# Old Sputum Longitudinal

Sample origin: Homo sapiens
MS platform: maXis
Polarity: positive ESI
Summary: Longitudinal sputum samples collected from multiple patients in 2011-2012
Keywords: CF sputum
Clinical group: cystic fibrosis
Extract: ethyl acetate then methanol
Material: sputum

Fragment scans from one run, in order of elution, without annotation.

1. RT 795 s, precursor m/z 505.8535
321.0850, Intensität 100 / 371.2630, Intensität 84 / 321.0423, Intensität 66 / 430.5276, Intensität 66
481.2017, Intensität 64 / 426.7545, Intensität 61 / 447.1899, Intensität 58 / 99.0711, Intensität 55
158.1150, Intensität 55 / 265.2669, Intensität 55 / 373.2577, Intensität 55 / 424.8260, Intensität 55
480.2420, Intensität 55 / 476.2393, Intensität 54 / 408.8099, Intensität 53 / 157.1533, Intensität 53
422.3191, Intensität 52 / 482.3021, Intensität 52 / 497.3338, Intensität 52 / 297.6984, Intensität 50
413.2390, Intensität 50 / 461.2755, Intensität 49 / 471.5531, Intensität 49 / 298.9767, Intensität 48
446.6894, Intensität 48 / 460.2420, Intensität 48 / 355.2093, Intensität 47 / 436.2058, Intensität 47

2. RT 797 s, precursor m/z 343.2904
184.0691, Intensität 100 / 264.2698, Intensität 75 / 222.9416, Intensität 43 / 265.2689, Intensität 41
104.1001, Intensität 38 / 251.8443, Intensität 34 / 231.1192, Intensität 31 / 320.8495, Intensität 30
160.9874, Intensität 30 / 225.1273, Intensität 30 / 250.2448, Intensität 30 / 333.0624, Intensität 30
225.0378, Intensität 28 / 267.2666, Intensität 28 / 184.1007, Intensität 28 / 326.1203, Intensität 26
171.1496, Intensität 24 / 300.3507, Intensität 22 / 214.9054, Intensität 21 / 215.2059, Intensität 21
240.2205, Intensität 20 / 321.8267, Intensität 19 / 318.9102, Intensität 4 / 326.9436, Intensität 4

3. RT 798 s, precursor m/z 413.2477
371.2646, Intensität 100 / 371.7621, Intensität 74 / 380.2657, Intensität 64 / 241.9714, Intensität 63
362.2534, Intensität 60 / 335.1680, Intensität 48 / 343.1915, Intensität 47 / 362.7570, Intensität 45
372.2674, Intensität 44 / 223.9620, Intensität 41 / 337.1973, Intensität 41 / 184.0698, Intensität 40
331.2080, Intensität 38 / 371.8212, Intensität 36 / 250.9453, Intensität 36 / 227.0209, Intensität 33
350.7225, Intensität 32 / 274.0122, Intensität 31 / 313.6771, Intensität 30 / 371.3994, Intensität 30
98.8771, Intensität 29 / 243.7580, Intensität 29 / 372.7617, Intensität 29 / 380.7665, Intensität 29
401.2780, Intensität 29 / 358.7714, Intensität 29 / 392.7748, Intensität 29 / 272.1349, Intensität 28

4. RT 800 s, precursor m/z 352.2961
184.0673, Intensität 100 / 264.2635, Intensität 55 / 185.0699, Intensität 33 / 265.2657, Intensität 21
124.9940, Intensität 15 / 47.9524, Intensität 15 / 326.3790, Intensität 15 / 248.9008, Intensität 15
127.8616, Intensität 14 / 135.0905, Intensität 14 / 73.0688, Intensität 14 / 256.2776, Intensität 13
134.0888, Intensität 12 / 288.0121, Intensität 12 / 144.0496, Intensität 11 / 253.8500, Intensität 11
162.8989, Intensität 10 / 129.0410, Intensität 10 / 305.8441, Intensität 10 / 263.2679, Intensität 9
250.9358, Intensität 9 / 335.8531, Intensität 9 / 346.1804, Intensität 9 / 263.8138, Intensität 8
294.1524, Intensität 7 / 262.8130, Intensität 6 / 186.1282, Intensität 4 / 73.8909, Intensität 3

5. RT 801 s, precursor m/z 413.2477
371.2630, Intensität 100 / 343.1912, Intensität 55 / 335.1680, Intensität 52 / 380.7611, Intensität 45
381.2802, Intensität 38 / 241.9670, Intensität 36 / 345.1854, Intensität 35 / 198.1453, Intensität 35
248.2954, Intensität 35 / 383.3765, Intensität 34 / 121.0940, Intensität 33 / 136.9282, Intensität 33
288.1404, Intensität 33 / 372.2638, Intensität 33 / 134.1003, Intensität 32 / 313.2402, Intensität 32
329.7556, Intensität 32 / 380.2738, Intensität 32 / 150.1471, Intensität 31 / 192.9510, Intensität 31
229.9772, Intensität 31 / 379.0917, Intensität 31 / 324.9321, Intensität 30 / 371.7636, Intensität 30
376.7518, Intensität 30 / 376.7827, Intensität 30 / 223.9557, Intensität 29 / 390.7704, Intensität 29

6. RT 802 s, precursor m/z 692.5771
184.0680, Intensität 100 / 622.1172, Intensität 14 / 392.7473, Intensität 13 / 613.2713, Intensität 13
581.2135, Intensität 13 / 168.0534, Intensität 12 / 342.1611, Intensität 12 / 185.0781, Intensität 12
124.9915, Intensität 12 / 487.5198, Intensität 12 / 590.6380, Intensität 12 / 289.1410, Intensität 11
534.5148, Intensität 11 / 647.7179, Intensität 11 / 513.3447, Intensität 11 / 575.4864, Intensität 11
598.0248, Intensität 10 / 294.1219, Intensität 10 / 261.1482, Intensität 10 / 271.1676, Intensität 9
424.9028, Intensität 9 / 529.9204, Intensität 9 / 447.1855, Intensität 9 / 472.1666, Intensität 9
232.1124, Intensität 9 / 262.2425, Intensität 9 / 690.5721, Intensität 9 / 540.1227, Intensität 8

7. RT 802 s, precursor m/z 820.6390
184.0664, Intensität 100 / 212.0277, Intensität 51 / 183.9523, Intensität 50 / 328.9361, Intensität 42
143.1151, Intensität 41 / 567.2070, Intensität 40 / 480.1590, Intensität 38 / 657.1241, Intensität 38
140.0611, Intensität 36 / 197.0993, Intensität 36 / 567.9085, Intensität 36 / 110.0642, Intensität 35
372.6696, Intensität 35 / 457.3271, Intensität 35 / 522.2905, Intensität 35 / 552.5200, Intensität 35
205.1859, Intensität 34 / 253.1564, Intensität 34 / 523.3049, Intensität 34 / 760.5293, Intensität 34
403.1535, Intensität 33 / 752.2179, Intensität 33 / 239.1056, Intensität 32 / 357.1755, Intensität 32
539.3739, Intensität 32 / 706.7794, Intensität 32 / 218.1316, Intensität 32 / 731.4752, Intensität 31

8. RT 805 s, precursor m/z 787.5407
605.5516, Intensität 100 / 184.0672, Intensität 55 / 606.5517, Intensität 36 / 603.5325, Intensität 35
607.5590, Intensität 19 / 731.5096, Intensität 17 / 166.0910, Intensität 17 / 604.5276, Intensität 17
686.7183, Intensität 17 / 311.2572, Intensität 16 / 589.4871, Intensität 15 / 486.2067, Intensität 15
490.2907, Intensität 15 / 243.1277, Intensität 14 / 162.0720, Intensität 14 / 658.5420, Intensität 14
712.1415, Intensität 14 / 462.7117, Intensität 13 / 186.0738, Intensität 13 / 295.2418, Intensität 13
332.0426, Intensität 13 / 614.6559, Intensität 13 / 207.9939, Intensität 13 / 356.1418, Intensität 12
581.8990, Intensität 12 / 253.0928, Intensität 12 / 277.1065, Intensität 12 / 197.1215, Intensität 12

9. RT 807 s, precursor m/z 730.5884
337.2720, Intensität 100 / 393.3039, Intensität 71 / 339.2906, Intensität 57 / 392.2884, Intensität 42
596.8044, Intensität 42 / 470.7800, Intensität 40 / 546.2433, Intensität 39 / 726.6084, Intensität 38
462.2844, Intensität 37 / 394.2866, Intensität 36 / 188.1505, Intensität 35 / 586.5202, Intensität 35
644.7239, Intensität 34 / 402.2033, Intensität 34 / 558.3436, Intensität 34 / 607.8344, Intensität 34
726.5566, Intensität 34 / 158.9567, Intensität 33 / 617.1056, Intensität 33 / 490.3353, Intensität 32
669.9515, Intensität 32 / 640.9155, Intensität 31 / 431.2708, Intensität 30 / 668.4847, Intensität 30
184.0630, Intensität 29 / 314.2730, Intensität 28 / 591.5450, Intensität 28 / 623.2095, Intensität 28

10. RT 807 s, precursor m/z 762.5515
577.5198, Intensität 100 / 520.5002, Intensität 72 / 366.1369, Intensität 49 / 216.0591, Intensität 41
578.5190, Intensität 40 / 322.0482, Intensität 39 / 184.0656, Intensität 38 / 204.0785, Intensität 38
258.1411, Intensität 37 / 274.0834, Intensität 37 / 597.8352, Intensität 36 / 292.1075, Intensität 35
429.0797, Intensität 35 / 611.3071, Intensität 34 / 256.0739, Intensität 32 / 578.5546, Intensität 32
264.2647, Intensität 32 / 688.4407, Intensität 32 / 747.4783, Intensität 32 / 96.0369, Intensität 31
231.0860, Intensität 31 / 441.2898, Intensität 31 / 205.0821, Intensität 30 / 726.5977, Intensität 30
745.5486, Intensität 30 / 233.1350, Intensität 30 / 667.7236, Intensität 30 / 282.2808, Intensität 29

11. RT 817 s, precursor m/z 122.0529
107.0671, Intensität 100 / 117.8667, Intensität 31 / 120.0781, Intensität 31 / 106.0560, Intensität 28
118.9601, Intensität 26

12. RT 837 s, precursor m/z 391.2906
149.0155, Intensität 100 / 351.8786, Intensität 36 / 284.0686, Intensität 32 / 297.8974, Intensität 31
215.9246, Intensität 30 / 225.0349, Intensität 27 / 242.0620, Intensität 23 / 283.8272, Intensität 22
250.9296, Intensität 21 / 318.0866, Intensität 10 / 318.9388, Intensität 10
